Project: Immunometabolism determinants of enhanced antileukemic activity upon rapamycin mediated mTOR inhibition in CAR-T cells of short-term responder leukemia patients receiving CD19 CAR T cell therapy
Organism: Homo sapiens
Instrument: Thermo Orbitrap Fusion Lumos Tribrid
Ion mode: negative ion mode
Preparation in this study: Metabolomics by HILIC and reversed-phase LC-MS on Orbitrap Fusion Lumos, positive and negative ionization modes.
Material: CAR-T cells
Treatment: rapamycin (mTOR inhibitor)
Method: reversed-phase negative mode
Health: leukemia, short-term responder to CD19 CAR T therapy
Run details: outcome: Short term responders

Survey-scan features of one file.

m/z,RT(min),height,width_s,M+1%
757.5922,0.07,6.5e4,3,-
880.5404,0.07,6.5e4,4,-
196.8943,0.08,5.3e5,10,-
416.7970,0.08,3.0e5,9,22
466.8167,0.08,2.3e5,8,-
567.7269,0.08,2.0e5,7,-
484.7711,0.08,1.8e5,5,-
106.9437,0.08,1.8e5,25,-
152.9046,0.08,1.5e5,8,-
384.8459,0.08,1.5e5,7,-
654.6785,0.08,1.3e5,7,-
385.8449,0.08,1.2e5,7,-
708.6569,0.08,1.1e5,7,41
312.8410,0.08,8.5e4,9,-
333.8590,0.08,8.2e4,6,-
690.6943,0.08,7.6e4,8,-
242.8999,0.08,7.6e4,8,-
611.6628,0.08,7.3e4,4,-
840.5658,0.08,7.2e4,6,-
490.7608,0.08,7.1e4,7,-
121.9511,0.08,6.8e4,13,-
565.7283,0.08,6.7e4,8,-
618.7646,0.09,1.5e5,10,-
562.7264,0.09,1.3e5,7,-
546.6892,0.09,9.5e4,8,-
339.8388,0.09,6.4e4,9,-
404.8465,0.10,6.8e5,11,11
192.9287,0.10,4.7e5,55,-
472.7607,0.10,3.7e5,9,17
349.8670,0.10,3.4e5,11,14
320.8866,0.10,2.2e5,20,-
544.6905,0.10,2.1e5,8,-
408.8231,0.10,1.8e5,14,-
402.8511,0.10,9.4e4,11,-
146.9331,0.10,8.0e4,9,-
552.7769,0.10,6.7e4,10,-
344.8666,0.11,3.5e5,18,-
298.8352,0.11,1.6e5,11,-
324.8349,0.11,1.6e5,12,-
207.9188,0.11,1.4e5,19,-
